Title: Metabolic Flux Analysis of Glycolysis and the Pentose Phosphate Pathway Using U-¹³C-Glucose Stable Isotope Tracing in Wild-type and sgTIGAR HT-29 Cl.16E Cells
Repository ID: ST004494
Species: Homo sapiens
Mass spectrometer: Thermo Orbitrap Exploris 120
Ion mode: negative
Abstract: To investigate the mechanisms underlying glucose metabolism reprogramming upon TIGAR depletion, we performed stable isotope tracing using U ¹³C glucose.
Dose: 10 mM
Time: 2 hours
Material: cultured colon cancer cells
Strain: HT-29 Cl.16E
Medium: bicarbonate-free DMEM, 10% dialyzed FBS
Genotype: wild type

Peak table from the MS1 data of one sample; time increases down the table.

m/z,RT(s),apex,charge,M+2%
215.0328,286,1.1e6,-,-
451.1225,286,2.5e5,1,38
102.0561,287,1.4e6,-,-
90.0188,287,4.0e5,-,-
404.1046,287,4.9e5,-,-
71.0138,287,2.3e5,-,-
201.0711,287,1.0e6,-,-
113.0357,287,5.1e5,-,-
106.0420,287,4.7e5,-,-
284.0987,287,4.2e5,-,-
286.1239,287,2.2e5,-,-
308.0988,288,1.3e6,1,-
311.1088,288,1.3e6,1,-
319.1356,288,6.6e5,-,-
90.0188,288,6.4e5,-,-
317.1289,288,5.7e5,1,-
118.0510,288,1.4e6,1,-
117.0194,288,1.2e6,1,-
145.0619,288,1.2e6,-,-
367.1053,288,6.4e5,1,-
114.0197,288,2.8e5,-,-
83.0138,288,2.1e5,-,-
408.1625,288,2.0e5,-,-
119.0350,288,1.9e5,-,-
366.1089,288,1.9e5,-,-
359.1195,288,1.2e6,1,-
177.0405,288,1.1e6,1,23
125.0245,288,8.3e5,1,-
85.0295,288,6.5e5,-,-
551.0324,288,6.5e5,1,-
101.0244,288,5.9e5,-,-
203.0866,288,5.3e5,-,-
633.0354,288,4.7e5,-,-
97.0295,288,3.8e5,-,-
137.0356,288,2.6e5,-,-
290.0882,288,2.4e5,1,-
672.9707,288,2.3e5,-,-
222.0620,288,2.1e5,-,-
147.0299,288,2.0e5,-,-
532.9830,288,1.9e5,-,-
112.9856,288,1.9e5,-,-
159.0299,289,8.9e5,1,-
99.0088,289,7.1e5,-,-
574.9936,289,6.1e5,-,-
142.0210,289,4.1e5,-,-
71.0138,289,3.8e5,-,-
345.0155,289,3.6e5,-,-
129.0194,289,3.2e5,-,-
73.0295,289,3.0e5,-,-
509.0218,289,2.9e5,-,-
133.0143,289,2.5e5,-,-
614.9861,289,2.3e5,-,-
113.0244,289,2.2e5,-,-
193.0353,289,2.2e5,-,-
844.9636,289,1.9e5,-,-
656.9967,289,7.2e5,1,-
469.0292,289,7.1e5,-,-
410.9873,289,5.8e5,-,-
738.9998,289,4.9e5,-,-
492.9905,289,4.4e5,1,-
821.0030,289,3.6e5,1,-
72.9931,289,2.1e5,-,-
754.9736,289,2.0e5,1,-
903.0058,289,1.8e5,-,-
427.0186,289,2.8e5,-,-
696.9890,289,2.7e5,1,-
263.0125,289,1.7e5,-,-
105.0388,290,2.2e5,-,-
278.9814,290,3.3e5,-,-
261.0286,290,2.9e5,-,-
158.9391,290,2.7e5,-,-
305.0231,290,1.5e6,1,-
223.0200,290,1.0e6,-,-
160.9355,291,1.9e5,-,-
116.9286,291,1.8e6,-,-
117.9287,291,2.2e5,-,-
272.8832,291,1.9e5,-,-
194.9059,291,1.3e6,-,-
195.9059,291,1.9e5,-,-
143.9915,292,6.6e5,-,-
116.0717,292,2.8e5,-,-
387.0262,292,1.1e6,1,-
280.1038,292,4.9e5,1,-
282.1106,292,4.3e5,1,-
89.0244,292,3.4e5,-,-
130.0874,292,3.2e5,-,-
290.1374,292,1.8e5,-,-
116.9725,293,4.3e5,-,-
116.0717,293,2.3e5,-,-
134.0473,294,2.4e5,-,-
118.0510,294,2.1e5,-,-
417.5713,294,3.9e5,2,-
74.0248,295,3.9e5,-,-
104.0353,296,2.7e5,-,-
168.9894,297,3.3e5,-,-
116.9286,297,1.1e6,-,-
116.9725,297,4.2e5,-,-
134.8947,297,2.6e5,-,-
328.9843,297,2.3e5,-,-
223.0200,299,7.3e5,-,-
168.9894,299,3.5e5,-,-
131.0350,299,2.5e5,-,-
374.0834,300,2.5e5,-,-
314.0624,300,1.9e5,-,-
292.0804,300,1.4e6,1,5
286.0603,300,8.7e5,1,5
168.0246,300,5.2e5,-,-
166.0179,300,3.7e5,1,-
89.0244,300,3.4e5,1,-
565.9474,302,1.8e5,-,-
378.0977,302,2.3e5,1,16
134.8947,302,3.5e5,-,-
116.9286,303,9.7e5,-,-
89.0244,303,3.2e5,-,-
74.0248,303,2.4e5,-,-
116.9725,303,4.2e5,-,-
168.9894,303,3.6e5,-,-
119.9470,303,1.9e5,-,-
143.9915,304,7.5e5,1,-
265.0331,304,1.9e5,-,-
78.9591,304,3.3e5,-,-
89.0244,305,3.2e5,-,-
217.0030,305,4.5e5,-,-
142.0203,305,3.3e5,-,-
103.0037,305,7.2e5,1,-
140.0118,306,3.7e5,-,-
102.0560,306,3.7e5,-,-
114.0561,306,6.0e5,-,-
542.0608,306,4.6e5,-,-
203.0231,306,2.4e5,-,-
185.0567,307,6.0e5,1,-
460.0578,307,5.8e5,-,-
195.0510,307,5.3e5,1,-
400.0366,307,4.0e5,1,-
74.0248,307,2.6e5,-,-
134.0473,307,2.6e5,-,-
158.0459,307,2.4e5,-,-
167.0462,307,1.8e5,-,-
152.9958,307,1.8e6,1,-
378.0547,307,6.7e5,1,-
89.0244,307,3.8e5,-,-
272.0072,307,3.1e5,-,-
473.0682,307,3.0e5,1,-
187.0634,307,1.9e5,-,-
78.9581,307,1.8e5,-,-
688.1242,307,1.5e6,1,5
533.0894,307,1.1e6,1,-
521.9834,307,9.1e5,1,-
770.1274,307,6.0e5,1,-
236.0306,307,3.6e5,-,-
666.1426,307,3.4e5,1,-
903.1806,307,2.8e5,-,-
429.1044,307,2.5e5,-,-
555.0714,307,2.5e5,1,-
536.0639,307,2.3e5,-,-
318.0336,307,2.3e5,-,-
78.9590,307,1.1e6,-,-
615.0925,307,8.5e5,1,5
925.1620,307,5.7e5,1,-
203.0867,307,4.5e5,-,-
313.9739,307,3.4e5,-,-
179.0561,307,3.4e5,-,-
435.1732,307,3.2e5,1,-
852.1304,307,3.1e5,1,-
167.9972,307,2.3e5,-,-
467.0603,307,2.3e5,-,-
759.2441,308,1.8e6,1,7
202.0788,308,8.6e5,1,-
201.0711,308,5.6e5,1,10
89.0244,308,4.0e5,-,-
556.1648,308,3.7e5,1,-
271.4728,308,3.1e5,-,-
442.0171,308,3.0e5,-,-
74.0248,308,2.8e5,-,-
568.2050,308,5.0e5,1,-
697.0957,308,4.9e5,1,-
463.9865,308,3.0e5,-,-
688.2071,308,2.9e5,1,-
779.0988,308,2.9e5,1,-
91.0505,308,2.8e5,-,-
420.9870,308,2.1e5,-,-
154.0622,308,9.0e5,-,-
607.1840,308,8.0e5,1,8
168.9894,308,4.2e5,-,-
203.0231,308,2.5e5,-,-
502.9901,308,2.4e5,-,-
580.1651,308,2.0e5,1,28
443.1406,308,1.7e5,1,-
706.0672,308,1.7e5,-,-
624.0640,309,2.9e5,-,-
416.1448,309,3.5e5,-,-
202.0263,309,2.2e5,-,-
543.9655,310,3.1e5,-,-
116.9286,310,9.6e5,-,-
410.9874,310,4.2e5,1,-
574.9936,310,3.7e5,-,-
492.9905,310,2.6e5,-,-
305.0231,311,8.1e5,-,-
387.0262,311,6.3e5,1,-
427.0186,311,1.8e5,-,-
469.0292,311,3.7e5,-,-
633.0354,311,2.1e5,-,-
194.9058,312,1.1e6,-,-
116.9725,312,4.2e5,-,-
119.9470,312,2.0e5,-,-
656.9967,312,3.0e5,-,-
143.9915,312,7.7e5,-,-
328.9843,312,2.1e5,-,-
201.0255,313,1.5e6,-,-
345.0155,313,2.5e5,1,-
447.0345,313,1.8e5,-,-
89.0244,313,3.3e5,1,-
509.0218,313,1.9e5,1,-
551.0324,313,3.1e5,-,-
346.0558,315,1.1e6,1,2
351.0725,315,4.3e5,1,7
328.0586,315,4.1e5,1,18
195.9058,315,2.2e5,-,-
296.9734,316,2.5e5,-,-
350.0403,316,2.2e5,-,-
78.9591,316,1.3e6,-,-
110.9853,316,4.0e5,-,-
378.9764,316,2.3e5,-,-
194.9059,316,1.2e6,-,-
116.9286,316,9.0e5,-,-
161.0456,316,7.9e5,1,7
664.1177,316,4.2e5,1,-
99.0452,317,1.9e5,1,-
74.0248,318,1.8e5,-,-
154.0622,319,9.8e5,1,-
644.0391,319,7.0e5,1,7
112.0517,319,5.6e5,-,-
239.0398,319,4.7e5,1,-
133.0143,319,4.2e5,-,-
321.1304,319,3.9e5,1,-
806.0796,319,2.7e5,1,-
726.0429,319,2.5e5,1,-
649.0559,319,2.2e5,-,-
74.0247,319,2.0e5,-,-
684.0839,320,1.2e6,1,5
562.0358,320,1.2e6,1,4
116.9286,320,5.6e5,-,-
73.5673,320,4.0e5,-,-
724.0764,320,3.6e5,1,-
130.0420,320,2.6e5,-,-
706.0655,320,2.1e5,-,-
749.1222,320,2.1e5,1,-
168.0278,320,7.7e5,-,-
744.1054,320,7.6e5,1,7
689.1006,320,4.1e5,1,-
567.0526,320,3.4e5,-,-
231.0235,320,1.4e6,-,-
550.0874,320,1.1e6,1,10
672.1355,320,6.8e5,1,11
134.8947,320,5.4e5,-,-
250.0309,320,5.2e5,-,-
233.0302,320,4.8e5,1,-
170.0344,320,4.3e5,-,-
544.0673,320,2.6e5,-,-
129.0386,320,7.9e5,-,-
73.5673,320,4.3e5,-,-
252.0376,320,2.1e5,-,-
133.0143,321,1.5e6,-,-
853.1185,321,1.1e6,1,44
195.0510,321,6.7e5,-,-
814.1715,321,2.5e5,1,-
186.9808,321,2.1e5,-,-
100.9336,321,1.9e6,-,-
831.1374,321,1.6e6,1,51
245.9711,321,9.6e5,-,-
809.1550,321,8.0e5,1,34
836.1539,321,6.3e5,1,47
308.0987,321,5.5e5,-,-
314.1189,321,4.4e5,-,-
858.1355,321,4.1e5,1,39
421.1577,321,4.0e5,-,-
115.0223,321,3.0e5,-,-
1022.1536,321,2.9e5,1,56
116.0255,321,2.0e5,-,-
687.1067,321,1.8e5,-,-
193.0264,321,1.8e6,1,-
200.9863,321,9.2e5,-,-
231.0986,321,7.8e5,-,-
196.0365,321,7.7e5,-,-
530.0866,321,5.1e5,-,-
528.0799,321,4.9e5,-,-
321.1012,321,4.8e5,-,-
363.0582,321,4.2e5,-,-
227.9605,321,4.1e5,-,-
550.0617,321,3.7e5,-,-
100.0404,321,3.3e5,-,-
247.9779,321,3.0e5,-,-
165.0405,321,2.7e5,-,-
135.0210,321,2.5e5,-,-
552.0685,321,2.5e5,-,-
171.0411,321,2.4e5,-,-
316.1256,321,2.4e5,-,-
331.0550,321,2.3e5,-,-
355.0434,321,2.3e5,-,-
194.9968,321,2.2e5,-,-
333.0616,321,1.9e5,-,-
554.0752,321,1.8e5,-,-
339.0696,322,1.9e6,1,-
115.0037,322,1.8e6,-,-
361.0515,322,1.4e6,1,-
133.0521,322,9.6e5,-,-
341.0762,322,7.0e5,-,-
165.9602,322,6.7e5,-,-
89.0435,322,6.3e5,-,-
117.0103,322,5.8e5,-,-
532.0933,322,4.3e5,-,-
375.0189,322,4.2e5,-,-
444.0778,322,3.9e5,-,-
114.0561,322,3.2e5,-,-
172.0413,322,2.8e5,-,-
353.0368,322,2.7e5,-,-
139.9810,322,2.5e5,-,-
857.1314,322,2.3e5,-,-
298.1297,322,2.2e5,-,-
544.0542,322,2.1e5,-,-
188.0020,322,2.0e5,-,-
228.0364,322,2.0e5,-,-
72.9931,322,1.9e5,-,-
359.0448,322,1.7e6,1,-
320.0978,322,8.9e5,-,-
185.9774,322,8.7e5,-,-
106.0695,322,7.1e5,-,-
147.0430,322,7.1e5,-,-
129.0194,322,5.0e5,-,-
149.0497,322,4.1e5,-,-
342.0796,322,3.4e5,-,-
171.0379,322,3.1e5,-,-
322.1044,322,2.7e5,-,-
152.0635,322,2.4e5,-,-
84.0455,322,2.4e5,-,-
74.0243,322,2.4e5,-,-
277.9974,322,2.3e5,-,-
136.0433,322,1.3e6,-,-
170.0345,322,1.3e6,-,-
442.0730,322,8.5e5,-,-
85.0295,322,4.2e5,-,-
647.2543,322,3.7e5,-,-
184.9709,322,3.5e5,-,-
101.0244,322,2.6e5,-,-
283.2643,322,2.4e5,-,-
307.0854,322,2.3e5,-,-
145.0507,322,2.1e5,-,-
638.2244,322,1.9e5,-,-
201.0711,322,1.1e6,1,-
239.0772,322,1.0e6,-,-
204.0513,322,7.4e5,-,-
644.2446,322,6.1e5,-,-
464.0552,322,5.8e5,-,-
404.5590,322,5.8e5,2,-
306.0821,322,4.7e5,-,-
330.0767,322,3.5e5,-,-
516.0710,322,3.2e5,-,-
466.0613,322,3.0e5,-,-
129.0324,322,2.6e5,-,-
514.0643,322,2.2e5,-,-
203.0866,323,1.6e6,-,-
323.0473,323,1.6e6,1,-
345.0292,323,1.0e6,-,-
218.0670,323,6.8e5,-,-
326.0575,323,4.0e5,-,-
74.0248,323,2.5e5,-,-
203.0198,323,2.3e5,-,-
808.1186,323,2.2e5,-,-
606.8483,323,1.9e5,-,-
325.0541,323,8.2e5,-,-
372.9634,323,5.9e5,-,-
72.0091,323,5.9e5,-,-
197.0399,323,5.8e5,-,-
347.0359,323,5.5e5,-,-
403.5556,323,5.3e5,-,-
450.0395,323,4.7e5,-,-
221.0771,323,4.2e5,-,-
379.1358,323,4.0e5,-,-
154.9987,323,3.4e5,-,-
87.0088,323,3.2e5,-,-
70.0299,323,2.6e5,-,-
817.1212,323,2.4e5,-,-
348.0392,323,2.4e5,-,-
361.0033,323,1.9e5,-,-
118.0138,323,1.8e6,-,-
428.0575,323,1.1e6,-,-
112.0122,323,5.7e5,-,-
192.0231,323,5.1e5,-,-
78.9590,323,4.6e5,-,-
500.0487,323,3.8e5,-,-
158.9391,323,3.6e5,-,-
327.0607,323,3.6e5,-,-
119.0171,323,3.6e5,-,-
627.0405,323,2.9e5,-,-
430.0639,323,2.5e5,-,-
171.0064,323,2.5e5,-,-
468.1124,323,2.0e5,-,-
73.0206,323,6.4e5,-,-
117.0298,323,5.6e5,-,-
133.0274,323,5.5e5,-,-
